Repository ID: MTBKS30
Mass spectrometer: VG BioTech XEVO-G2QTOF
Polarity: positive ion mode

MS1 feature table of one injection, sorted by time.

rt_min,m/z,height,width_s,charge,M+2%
2.49,157.048,2.2e2,3,-,-
2.49,164.040,1.9e2,8,-,-
2.49,706.182,1.6e2,4,-,-
2.49,711.193,1.3e2,5,-,-
2.50,382.054,1.4e2,5,-,-
2.50,747.161,2.9e2,4,1,-
2.50,308.090,2.2e2,5,-,-
2.50,762.116,1.9e2,1,-,-
2.50,202.954,1.8e2,3,-,-
2.50,129.054,1.3e2,1,-,-
2.51,748.150,2.3e2,4,-,-
2.51,327.112,1.6e2,2,-,-
2.51,374.069,1.2e2,6,-,-
2.51,354.101,1.2e2,4,-,-
2.52,154.989,1.7e2,9,-,-
2.52,229.157,1.6e2,4,-,-
2.52,135.045,1.6e2,2,-,-
2.52,689.172,2.5e2,2,1,-
2.52,337.085,1.9e2,2,-,-
2.52,319.084,1.3e2,4,-,-
2.53,141.958,3.3e2,4,-,-
2.53,146.116,3.0e2,1,-,-
2.53,186.955,2.6e2,1,-,-
2.53,116.070,1.3e2,3,-,-
2.53,193.074,1.3e2,1,-,-
2.53,356.100,1.5e2,1,-,-
2.54,89.506,1.9e2,3,-,-
2.54,182.987,2.2e2,11,-,-
2.54,747.142,1.6e2,3,-,-
2.57,111.020,2.8e2,5,-,-
2.57,184.987,1.3e2,3,-,-
2.57,139.037,3.1e2,3,-,-
2.57,135.102,2.2e2,2,-,-
2.57,691.179,2.5e2,1,-,-
2.57,308.096,1.6e2,3,-,-
2.58,154.991,1.7e2,2,-,-
2.58,158.000,1.7e2,6,-,-
2.58,199.983,1.6e2,1,-,-
2.58,115.074,1.2e2,4,-,-
2.58,115.039,1.5e2,1,-,-
2.58,171.150,1.4e2,3,-,-
2.59,110.021,3.3e2,2,-,-
2.59,151.076,1.3e2,1,-,-
2.59,168.066,1.3e2,1,-,-
2.59,112.018,1.2e2,9,-,-
2.59,148.060,2.7e2,1,-,-
2.59,182.981,1.8e2,2,-,-
2.59,375.111,1.4e2,2,-,-
2.60,171.993,2.5e2,6,-,-
2.60,308.090,1.8e2,8,-,-
2.60,153.089,1.7e2,2,-,-
2.60,113.963,1.7e2,3,-,-
2.60,710.203,1.3e2,2,-,-
2.60,186.958,3.0e2,3,-,-
2.60,169.975,2.9e2,5,-,-
2.60,169.087,1.5e2,2,-,-
2.60,307.087,1.4e2,1,-,-
2.60,500.125,1.3e2,2,-,-
2.60,171.100,1.2e2,2,-,-
2.61,102.034,1.4e2,2,-,-
2.61,127.076,1.2e2,1,-,-
2.61,518.142,1.9e2,3,-,-
2.61,166.084,1.7e2,2,-,-
2.61,690.262,1.4e2,2,-,-
2.61,153.126,1.2e2,1,-,-
2.61,182.984,2.2e2,1,-,-
2.62,515.127,2.4e2,10,-,-
2.62,110.018,2.3e2,12,-,-
2.62,692.200,1.7e2,1,-,-
2.62,202.947,1.6e2,4,-,-
2.63,153.090,1.6e2,9,-,-
2.63,325.067,2.7e2,4,-,-
2.64,377.084,3.2e2,1,-,-
2.64,374.071,1.5e2,7,-,-
2.64,229.154,3.9e2,4,-,-
2.64,129.054,2.9e2,2,-,-
2.64,157.049,2.2e2,6,-,-
2.64,217.539,1.3e2,6,-,-
2.65,374.081,2.9e2,8,-,-
2.65,747.139,2.3e2,6,-,-
2.65,147.078,1.2e2,9,-,-
2.67,762.087,2.4e2,10,-,-
2.67,372.129,1.7e2,6,-,-
2.67,130.048,1.4e2,6,-,-
2.67,689.164,1.3e2,8,-,-
2.68,288.016,3.9e2,9,-,-
2.68,707.177,3.5e2,7,1,-
2.68,135.043,2.6e2,6,-,-
2.68,139.041,2.6e2,6,-,-
2.68,709.215,2.4e2,8,-,-
2.68,729.171,2.3e2,6,-,-
2.68,1114.173,1.4e2,6,-,-
2.68,157.053,1.4e2,9,-,-
2.68,728.163,1.4e2,6,-,-
2.68,129.057,1.3e2,10,-,-
2.68,748.166,1.2e2,8,-,-
2.72,1115.203,3.1e2,6,-,-
2.72,601.075,2.3e2,6,-,-
2.72,288.024,1.6e2,10,-,-
2.72,449.207,1.5e2,6,-,-
